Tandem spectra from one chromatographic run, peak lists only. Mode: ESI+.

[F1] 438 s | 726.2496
m/z         intensidade
-----------------------
337.2798    100.0
579.5300    55.2

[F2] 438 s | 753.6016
m/z         intensidade
-----------------------
362.2771    100.0
361.2739    86.4
393.2957    66.5
392.2911    65.0
612.5424    61.1
735.5535    10.7
485.2793    10.0
294.3159    6.8
484.2797    6.4
203.1783    4.9
307.3000    4.5
308.3023    4.5
295.3214    4.1
269.2254    3.6
270.2277    3.6
710.5135    3.2
611.5291    3.1

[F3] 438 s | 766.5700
m/z         intensidade
-----------------------
766.5632    100.0
389.3072    25.2
625.5502    8.7
378.2825    4.5
723.4538    3.4
723.4842    3.1
184.0727    2.9
378.2657    2.7
512.3145    1.7
625.5967    1.6
452.3190    1.5
581.5422    1.4
363.2823    1.3
443.2200    1.3
319.1998    1.2
293.2825    1.2
580.5454    0.9
749.5180    0.8
280.3039    0.8
625.5084    0.8

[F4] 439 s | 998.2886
m/z         intensidade
-----------------------
998.2885    100.0
963.2460    20.2
371.0998    19.7
355.0709    17.2
445.1229    16.9
429.0913    12.3
341.0205    7.1
503.1043    6.2
281.0509    6.0
267.0082    2.1
593.1757    1.5
297.0781    1.3
519.1550    1.2
519.1215    1.1
667.1782    0.9
223.0654    0.8
355.1028    0.8
281.0788    0.7
281.0952    0.7
221.0883    0.7
297.0933    0.6
355.0911    0.6

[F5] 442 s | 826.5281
m/z         intensidade
-----------------------
766.5043    100.0
184.0719    7.7
723.4645    6.3
783.5162    3.6

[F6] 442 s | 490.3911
m/z         intensidade
-----------------------
490.3902    100.0
100.1132    42.7
161.0939    5.7
83.0869     4.3
149.0262    3.8

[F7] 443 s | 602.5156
m/z         intensidade
-----------------------
602.5165    100.0
88.1126     47.4

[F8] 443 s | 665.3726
m/z         intensidade
-----------------------
623.3249    100.0
567.2634    99.1
665.3740    74.5
605.3173    67.4
215.1440    22.1
511.2042    20.8
159.0813    12.7
361.0964    9.1
297.1275    8.8
259.0716    8.5
335.1783    7.7
279.1138    6.7
305.0339    6.4
271.2052    6.3
493.1866    6.1
241.0633    6.0
549.2440    5.7
485.2799    5.6
315.1389    5.5
549.2664    5.4
177.0916    4.2
417.1590    3.5
437.1321    3.4
223.0529    3.4
215.0844    3.3

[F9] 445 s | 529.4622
m/z         intensidade
-----------------------
529.4622    100.0
219.1734    14.8
487.4523    12.2
235.1656    11.4
417.3244    4.3
167.0728    2.7
473.4118    2.3
163.1142    2.3
217.1528    2.1
161.0985    1.8
71.0909     1.8
149.0562    1.7
259.1736    1.7
203.1026    1.5
417.3411    0.7

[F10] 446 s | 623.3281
m/z         intensidade
-----------------------
623.3284    100.0
606.3107    79.2
606.3529    22.2
588.4952    18.8
567.2564    18.4
550.2474    18.4
325.2720    12.0
511.2165    10.7
550.2705    10.7
215.1427    10.0
326.2760    9.9
588.5208    8.6
271.2062    6.5
621.5779    5.9
264.2657    5.7
549.2524    5.5
493.1697    5.2
494.1882    4.4
338.2624    4.3
336.1800    4.3
325.2603    2.8
315.1445    2.8
299.2590    2.7

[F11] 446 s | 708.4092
m/z         intensidade
-----------------------
708.4180    100.0
667.2458    25.0
88.1125     18.5
667.2114    11.4
648.5408    7.5
691.4792    5.2
609.5790    4.9
435.3153    4.1
651.1854    3.8
706.0409    2.6
667.2879    1.3

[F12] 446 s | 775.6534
m/z         intensidade
-----------------------
775.6431    100.0
184.0716    13.0
715.4578    5.7
185.0764    4.3
634.5639    2.7
715.5045    2.3
186.0761    2.2
732.5182    2.0
732.4936    1.8
445.2080    1.4
164.0141    1.2
773.2109    0.9
184.1005    0.9
690.5052    0.9
634.5392    0.9

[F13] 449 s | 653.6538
m/z         intensidade
-----------------------
653.6541    100.0
88.1131     38.2
548.5378    16.5
566.5591    8.1
264.2693    4.8
282.2776    1.2

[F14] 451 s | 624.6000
m/z         intensidade
-----------------------
624.5986    100.0
589.4956    9.8
59.0619     9.7
407.3058    8.8
463.3876    6.9
606.6302    4.8
519.4361    4.4
327.2519    3.5
88.1186     3.0
381.2786    2.8
463.3622    2.8
589.4805    2.3
548.5393    2.3
607.4144    1.2
327.2720    0.9

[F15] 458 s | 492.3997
m/z         intensidade
-----------------------
102.1285    100.0
363.1697    46.3
475.3067    32.4
419.2272    14.1
462.2892    13.8
251.0517    10.7
307.1178    8.8
149.0173    7.3
269.1512    6.0
475.2772    6.0
419.2435    5.6
149.0335    5.6

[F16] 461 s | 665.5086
m/z         intensidade
-----------------------
665.5011    100.0
609.3949    32.0
553.3359    25.7
497.2711    18.8
496.2702    15.2
552.3323    9.0
608.3973    6.9
440.2051    5.1
441.2104    4.1
495.2616    3.4
439.2026    2.1
384.1453    1.6
385.1461    1.5

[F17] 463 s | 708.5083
m/z         intensidade
-----------------------
708.5125    100.0
663.4567    56.0
607.3936    41.3
495.2670    18.9
551.3284    16.5
593.5207    6.7
575.4973    6.0
439.2021    5.2
88.1119     4.1
642.5219    3.5
551.3596    2.9
667.2360    1.8

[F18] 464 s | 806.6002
m/z         intensidade
-----------------------
806.6056    100.0
415.3234    20.7
665.5940    10.2
392.2948    9.7
750.5433    8.1
361.2741    4.2
389.3002    3.7
418.3058    2.0
446.3407    1.7
538.3375    1.5
512.3203    1.5
609.5399    1.1
484.2804    1.1
788.5899    0.9
642.5092    0.9
390.2716    0.9
294.3075    0.8
763.5415    0.6
642.4810    0.6

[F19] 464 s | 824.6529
m/z         intensidade
-----------------------
627.5306    100.0
768.5546    53.3
683.5969    16.3
184.0726    10.4
341.3045    4.5

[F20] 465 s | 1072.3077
m/z         intensidade
-----------------------
1072.3049   100.0
371.0999    14.4
355.0703    13.3
445.1212    12.1
429.0871    9.5
1037.2728   9.3
503.1175    6.9
281.0524    3.9
519.1362    3.2
341.0139    2.9
1021.2487   2.1
1037.2322   2.0
815.1969    1.8
266.9999    1.8
297.0851    1.3
1012.6027   1.1
355.0927    1.0
429.1104    1.0
577.1271    0.9
889.2254    0.9
1010.4725   0.7
463.1180    0.7
267.0183    0.5

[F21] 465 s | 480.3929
m/z         intensidade
-----------------------
480.3970    100.0
88.1125     90.8
89.1167     61.1
207.0374    12.3
463.3544    12.3
90.1165     5.4

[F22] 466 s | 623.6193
m/z         intensidade
-----------------------
623.6195    100.0
588.4951    12.4
59.0638     5.3
563.4607    4.1
59.0686     2.6

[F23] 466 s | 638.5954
m/z         intensidade
-----------------------
603.5251    100.0
621.5345    17.1
339.2834    15.0
340.2908    14.1
338.2794    10.6
341.2940    8.6
337.2735    4.8
314.2707    3.2

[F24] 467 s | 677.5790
m/z         intensidade
-----------------------
677.5750    100.0
579.5429    97.9
617.1828    32.0
617.1558    26.9
59.0634     21.9
579.5140    8.4
59.0740     3.3

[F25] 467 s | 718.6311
m/z         intensidade
-----------------------
718.6297    100.0
603.5327    37.0
100.1125    18.2
658.4940    5.5
321.2006    4.9
184.0693    4.0
327.2885    3.1
701.5204    3.0
577.5386    2.2
313.2680    1.9
658.4659    1.7
322.2128    1.5
83.0878     1.4
319.1798    1.2
419.2512    1.1
617.1763    1.1
341.3136    1.1

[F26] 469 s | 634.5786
m/z         intensidade
-----------------------
634.5807    100.0
602.3566    10.7
599.5054    6.6
359.3192    6.2
368.2227    5.2
197.2236    4.6
389.3642    4.3
88.1113     3.2
89.0612     2.6
102.1303    2.2
247.2096    1.7
177.1029    0.7
124.0711    0.6

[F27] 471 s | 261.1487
m/z         intensidade
-----------------------
98.9757     100.0
159.0294    39.5
200.0596    39.4
160.0337    29.0
141.0381    25.8
219.0482    23.2
99.9783     22.2
158.9950    21.3
140.9636    18.6
220.0890    14.3
159.9957    12.2
141.0055    11.4
201.0596    10.2
140.0029    8.6
54.9870     5.4
99.9837     4.8
220.0587    3.6
201.0706    3.4
200.9835    3.4

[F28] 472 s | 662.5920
m/z         intensidade
-----------------------
627.5334    100.0
339.2886    98.9
645.5483    97.5
363.2898    77.5
365.3059    19.7
289.2530    19.5
337.2705    8.9
271.2465    7.9
265.2527    6.2
367.3162    4.6
627.5912    3.9
347.2951    3.8
163.1513    3.6
121.1017    3.5
339.3274    3.3
201.1646    3.2
95.0870     3.0

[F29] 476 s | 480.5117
m/z         intensidade
-----------------------
480.5137    100.0
420.3206    51.8
88.1124     29.0
89.1152     11.4
411.3097    8.4
162.9422    7.5
418.9876    3.0
222.0177    2.9
411.3268    2.0

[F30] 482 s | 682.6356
m/z         intensidade
-----------------------
682.6371    100.0
665.4547    64.0
88.1131     59.1
646.5994    12.0
497.2797    9.7
553.3366    8.6
609.4048    7.8
665.5003    7.2
664.6014    6.8
496.2667    5.8
552.3331    3.7
647.5401    2.7
617.5010    2.6
609.3762    2.6
418.2702    2.1

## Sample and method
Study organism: Homo sapiens
Data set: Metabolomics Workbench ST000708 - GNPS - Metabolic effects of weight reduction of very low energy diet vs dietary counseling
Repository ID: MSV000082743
